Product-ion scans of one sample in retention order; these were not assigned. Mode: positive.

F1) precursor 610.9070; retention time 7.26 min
89.0606;38,
133.0869;66,
177.1132;40,
283.2625;999,
284.2656;272,
285.2682;32,
311.2937;70,
377.2155;35,
421.2414;23

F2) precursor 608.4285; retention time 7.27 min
89.0609;81,
95.0884;25,
117.0924;25,
123.1199;21,
125.0956;21,
133.0855;83,
177.1127;45,
199.0957;22,
221.1353;21,
239.2296;28,
283.2624;999,
284.2660;214,
285.2687;40,
311.2937;149,
312.2953;22,
377.2104;34,
421.2336;43,
455.3081;21,
547.3391;37

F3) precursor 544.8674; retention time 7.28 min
133.0864;35,
283.2630;999,
284.2661;185,
285.2689;25

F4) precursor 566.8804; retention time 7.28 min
89.0600;22,
133.0856;35,
283.2629;999,
284.2661;196,
285.2684;22,
377.2139;22

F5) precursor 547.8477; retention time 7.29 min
89.0610;21,
133.0864;29,
283.2625;999,
284.2659;278,
285.2681;36,
333.1869;27,
377.2128;38,
547.8455;490

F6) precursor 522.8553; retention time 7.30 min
89.0606;21,
133.0862;28,
283.2634;999,
284.2663;155

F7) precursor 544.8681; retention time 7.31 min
89.0604;40,
95.0862;21,
133.0861;40,
177.1118;29,
283.2632;999,
284.2662;207,
285.2700;30,
333.1876;22,
377.2129;25

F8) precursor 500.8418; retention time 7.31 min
133.0862;27,
283.2632;999,
284.2664;162

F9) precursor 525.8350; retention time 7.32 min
89.0592;36,
133.0860;27,
283.2630;999,
284.2666;294,
285.2690;46,
333.1889;34,
377.2139;29,
525.8329;364

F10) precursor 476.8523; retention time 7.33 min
89.0608;35,
95.0857;27,
133.0851;23,
283.2632;999,
284.2674;216,
285.2703;26,
333.1886;24,
377.2133;28

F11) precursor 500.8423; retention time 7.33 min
89.0606;24,
95.0856;21,
133.0860;43,
283.2634;999,
284.2665;191,
285.2690;26,
333.1880;23,
377.2135;42

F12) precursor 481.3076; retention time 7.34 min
95.0862;43,
133.0864;41,
283.2633;999,
284.2657;200,
285.2686;32,
333.1916;44,
421.2473;40,
481.3058;431

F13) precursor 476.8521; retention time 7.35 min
81.0718;20,
83.0865;23,
89.0610;20,
95.0863;47,
109.1007;23,
133.0842;27,
152.0617;21,
251.0460;36,
283.2628;999,
284.2659;231,
285.2693;34,
333.1895;24,
363.1729;28,
377.2155;42,
421.2415;36

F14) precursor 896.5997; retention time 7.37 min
133.0867;10,
283.2626;84,
284.2669;72,
285.2694;25,
892.6457;14,
896.5999;999

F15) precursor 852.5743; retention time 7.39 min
89.0590;12,
117.0940;11,
133.0873;17,
166.0912;11,
275.1980;11,
283.2637;123,
284.2654;63,
285.2730;23,
311.2975;45,
595.3267;13,
848.6240;16,
849.5834;12,
850.5627;11,
852.5742;999

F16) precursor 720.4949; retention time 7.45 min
89.0612;37,
133.0862;72,
144.0515;20,
166.0911;24,
177.1138;55,
210.1152;27,
283.1832;32,
283.2243;20,
283.2625;179,
284.2656;44,
285.2684;21,
293.2047;19,
311.2943;294,
312.2969;102,
313.2992;28,
333.1863;20,
339.3243;59,
340.3344;21,
359.2070;18,
377.2112;18,
393.2034;23,
421.2375;19,
437.2466;19,
463.2510;31,
481.2581;18,
535.3563;20,
538.2862;19,
566.8677;18,
704.5853;20,
716.9717;32,
717.4789;55,
717.5466;20,
718.4838;40,
718.5859;19,
720.4942;999

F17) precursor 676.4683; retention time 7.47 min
81.0712;52,
89.0582;98,
117.0903;47,
125.1011;49,
133.0847;57,
139.0759;46,
151.1123;126,
176.1149;46,
177.1144;98,
184.0744;55,
187.1093;52,
199.1515;46,
237.2345;49,
239.1523;51,
277.1679;46,
283.2614;354,
284.2686;86,
297.2840;88,
311.2930;371,
312.3003;147,
339.2613;47,
339.3287;63,
362.2351;52,
369.2211;50,
393.2243;49,
419.2272;55,
443.2550;55,
507.2858;57,
515.3248;56,
529.3232;49,
551.3054;50,
642.4103;70,
673.4461;136,
674.3986;72,
674.4524;128,
676.4682;999

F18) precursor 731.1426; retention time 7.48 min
89.0623;82,
107.0886;139,
121.0632;69,
124.0831;78,
133.0852;251,
166.0869;84,
177.1116;177,
188.1039;124,
189.1617;104,
213.1125;78,
227.1048;71,
227.1274;153,
243.1181;75,
251.1213;135,
263.2371;71,
265.1588;71,
283.2640;323,
284.2664;135,
301.9226;71,
311.2941;999,
312.2952;275,
313.2991;73,
371.2352;118,
375.2041;73,
377.2078;144,
397.2330;73,
413.2536;77,
421.2476;87,
457.2032;69,
467.3421;89,
485.3036;108,
677.1064;75,
683.3964;80,
690.7827;80,
705.7773;67,
729.4470;86

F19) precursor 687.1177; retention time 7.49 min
89.0580;50,
95.0874;29,
113.0620;30,
121.1021;30,
133.0869;165,
134.0881;40,
144.0764;30,
161.1313;27,
165.0944;28,
175.0949;26,
177.1122;232,
221.1382;53,
239.1463;33,
243.1197;28,
265.2489;30,
283.1768;43,
283.2626;79,
284.2671;28,
309.2799;35,
311.2946;999,
312.2977;205,
313.2953;47,
331.1742;35,
333.1909;33,
339.3257;57,
340.3273;39,
377.2187;87,
378.2147;35,
421.2428;32,
463.2537;29,
487.2963;27,
496.3523;26,
513.3372;36,
525.2861;33,
611.6680;28,
685.4291;28

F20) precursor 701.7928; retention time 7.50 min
125.0923;82,
133.0854;186,
159.1170;47,
166.0969;61,
177.1105;101,
184.0698;52,
203.1839;45,
219.1220;55,
221.1395;66,
227.1275;52,
239.1478;44,
283.1705;114,
283.2633;251,
284.2665;103,
309.2776;54,
311.2945;999,
312.2960;303,
313.2929;50,
333.1860;63,
355.3178;91,
377.2144;117,
387.2363;53,
421.2420;98,
477.9191;47,
479.2446;47,
551.3058;47,
569.3133;73,
613.3460;45,
626.5977;45,
675.7569;44,
699.4719;71

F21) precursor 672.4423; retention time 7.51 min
89.0609;83,
95.0865;35,
97.1046;42,
113.0587;51,
124.0810;38,
131.0698;30,
133.0851;82,
135.1176;35,
149.1332;31,
166.0870;38,
175.0960;49,
177.1110;169,
179.1076;32,
209.1169;37,
221.1354;60,
227.1288;34,
283.1756;89,
283.2622;150,
311.2947;999,
312.2975;159,
313.3035;37,
329.2171;36,
333.1900;50,
339.3259;141,
340.3243;35,
377.2174;57,
421.2483;47,
437.7343;30,
457.2758;28,
463.2534;46,
527.3614;41,
528.3622;31,
551.3049;34,
670.4262;35,
672.4359;30

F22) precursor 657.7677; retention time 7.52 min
89.0602;83,
97.1033;36,
125.0946;32,
131.0722;34,
133.0874;113,
134.0919;34,
149.1341;34,
177.1134;136,
210.1213;35,
227.1278;32,
259.2035;28,
265.1632;29,
283.1761;39,
283.2646;126,
311.2941;999,
312.2980;268,
313.2943;70,
317.1723;58,
331.1710;39,
333.1894;44,
339.3253;100,
340.3271;37,
375.1996;31,
377.2138;78,
399.2339;32,
419.2286;32,
421.2375;66,
527.3519;31,
623.4066;29

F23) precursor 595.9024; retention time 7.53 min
85.1026;38,
93.0606;35,
109.1012;50,
111.0443;55,
133.0869;45,
135.0775;36,
135.1030;38,
138.1359;37,
139.0795;37,
151.0738;39,
166.0887;38,
173.1147;39,
177.1096;37,
181.1295;38,
221.1371;65,
222.1906;36,
283.2620;50,
297.2787;999,
298.2807;321,
299.2879;55,
301.2093;40,
303.1912;37,
311.2967;41,
333.1943;58,
411.3293;40,
433.2388;43,
449.2756;43,
467.3283;38,
485.4981;40,
499.3238;43,
542.3881;40,
593.3963;47,
593.4448;46

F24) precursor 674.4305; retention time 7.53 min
89.0671;125,
95.0838;113,
97.1065;78,
107.0846;102,
109.1040;115,
113.0616;94,
133.0846;245,
147.1149;100,
166.0913;90,
177.1083;153,
184.0740;181,
195.1172;111,
222.1372;78,
233.1332;78,
283.2627;466,
284.2686;119,
287.2534;84,
311.2538;92,
311.2957;999,
312.2953;253,
313.3013;121,
327.2014;90,
333.1857;179,
335.2295;84,
339.3267;123,
347.2207;86,
361.2384;78,
378.2181;167,
419.2309;78,
427.3467;109,
463.2522;107,
489.3479;113,
543.3393;107,
641.4691;86,
671.4300;92,
672.4420;80

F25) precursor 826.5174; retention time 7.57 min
133.0862;249,
147.1002;82,
175.1505;85,
177.1151;173,
179.1075;116,
189.1112;85,
201.1367;87,
202.1264;80,
203.1413;99,
227.1320;110,
239.1585;80,
243.1168;93,
283.2623;695,
284.2678;220,
301.2003;120,
309.2812;294,
311.2950;999,
312.3002;114,
359.2153;89,
375.2057;114,
393.2046;89,
401.2931;116,
409.2233;91,
421.2425;95,
421.2919;85,
439.2476;118,
511.3533;93,
551.3091;108,
663.4337;93,
799.9752;82,
823.1218;89,
823.5485;218,
824.1105;82,
824.2734;97,
824.5560;177,
826.5229;116

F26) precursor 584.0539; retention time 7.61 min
87.0536;61,
88.0318;59,
89.0618;76,
95.0874;66,
99.0417;89,
107.0433;53,
107.0855;75,
133.0881;117,
134.0909;78,
144.0754;69,
165.0303;53,
177.1121;123,
223.1324;72,
251.1623;53,
255.2088;76,
283.2604;112,
284.2688;69,
309.2805;71,
311.2948;999,
312.2411;53,
312.2966;282,
313.1751;53,
313.2985;88,
333.1878;58,
359.1956;61,
375.2224;62,
421.2416;63,
425.3510;81,
463.2509;66,
503.3242;65,
538.8268;52,
560.2773;59,
567.6414;52,
581.4119;63

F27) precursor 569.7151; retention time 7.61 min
89.0627;109,
95.0880;71,
133.0868;92,
221.1419;54,
283.2522;43,
311.2222;37,
311.2946;999,
312.2981;154,
313.2757;35,
319.2234;35,
326.3288;35,
333.1874;44,
377.2141;66,
378.2204;35,
401.1660;45,
421.2423;55,
422.2530;33,
429.2530;35,
443.2654;36,
481.2622;62,
483.3337;33,
485.3089;39,
513.3442;35,
567.3769;101

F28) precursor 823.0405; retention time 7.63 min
117.0925;21,
133.0853;142,
144.0750;26,
159.1001;21,
175.0936;35,
177.1113;53,
210.1163;22,
221.1371;26,
239.1492;26,
267.2687;20,
283.1723;28,
283.2637;158,
284.2661;82,
311.2935;999,
312.2973;264,
313.2987;32,
333.1864;21,
353.2195;21,
355.3172;22,
377.2231;36,
419.2309;21,
421.2319;40,
421.2922;170,
422.2928;99,
423.3039;42,
820.5321;24

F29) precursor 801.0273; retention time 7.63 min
89.0612;44,
133.0860;106,
177.1123;77,
221.1394;36,
283.1758;27,
283.2632;50,
311.2938;999,
312.2967;273,
313.3004;30,
377.2105;24,
421.2412;26,
798.5383;21

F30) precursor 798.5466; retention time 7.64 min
89.0620;51,
133.0868;83,
177.1118;108,
210.1193;22,
283.1767;27,
283.2636;108,
311.2943;999,
312.2971;271,
313.3019;25,
377.2160;28,
421.2423;25,
798.5372;41

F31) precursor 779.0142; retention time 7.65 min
89.0604;50,
133.0866;85,
177.1120;46,
221.1368;25,
283.1729;25,
283.2638;24,
311.2944;999,
312.2975;275,
377.2162;23,
421.2915;68,
422.2953;20

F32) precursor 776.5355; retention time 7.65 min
89.0598;34,
133.0862;103,
177.1121;54,
221.1380;24,
283.1743;38,
283.2619;80,
311.2943;999,
312.2975;207,
313.3028;30,
421.2923;29,
776.5278;25

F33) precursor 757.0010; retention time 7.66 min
89.0601;29,
133.0861;72,
177.1129;47,
221.1382;21,
283.2629;21,
311.2947;999,
312.2976;232,
313.3010;32,
377.2154;23,
421.2408;20

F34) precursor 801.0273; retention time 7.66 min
89.0602;87,
109.1018;45,
117.0902;49,
133.0860;188,
159.0806;44,
177.1124;57,
184.0753;44,
219.1271;43,
283.1754;107,
283.2626;305,
284.2693;55,
297.2778;65,
311.2939;999,
312.2987;277,
321.2440;34,
333.1841;40,
339.3228;33,
365.1951;45,
377.2156;40,
422.2452;36,
439.3458;41,
440.3485;47,
443.2607;39,
443.3558;41,
457.2847;38,
471.2954;36,
482.2866;53,
487.2784;34,
538.3693;37,
557.3492;33,
657.4561;34,
797.2022;35,
798.5369;55,
799.0295;116

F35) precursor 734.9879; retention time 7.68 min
89.0603;29,
133.0863;70,
177.1121;59,
311.2944;999,
312.2976;199,
313.3015;23

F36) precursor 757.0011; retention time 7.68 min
89.0610;41,
133.0860;89,
177.1132;67,
188.1037;21,
221.1377;29,
283.2618;50,
311.2941;999,
312.2973;224,
313.2997;39,
333.1887;23,
355.3222;20,
377.2137;34

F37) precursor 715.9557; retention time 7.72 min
89.0591;24,
97.1025;22,
133.0863;90,
144.0776;20,
177.1123;40,
210.1160;21,
283.1728;27,
283.2644;38,
311.2944;999,
312.2971;296,
313.2989;64,
333.1882;21,
377.2152;38,
421.2404;33,
499.3170;23,
715.9550;633

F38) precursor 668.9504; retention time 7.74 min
89.0607;21,
133.0862;51,
177.1120;29,
311.2950;999,
312.2983;190

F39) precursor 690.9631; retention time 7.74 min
89.0604;23,
133.0863;57,
177.1132;52,
311.2949;999,
312.2978;249,
313.2997;25,
377.2163;28

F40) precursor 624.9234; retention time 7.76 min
133.0863;41,
177.1121;22,
311.2948;999,
312.2977;174,
313.3009;23

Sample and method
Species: Homo sapiens
Acquired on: maXis
Study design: Skin swab metabolomics from transplant recipients on immunosuppressant therapy. Swabs were taken from face, hand and axilla at two visits (clinic ). The design supports comparing body sites within the same subjects.
Sample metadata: clinical group: transplant recipients, chronic illness; method: reverse phase C18, ESI positive, maXis Impact HD; treatment: immunosuppressant therapy after organ transplant; extract: methanol 100%; material: face skin swab; time: clinic visit; side: Right
Title: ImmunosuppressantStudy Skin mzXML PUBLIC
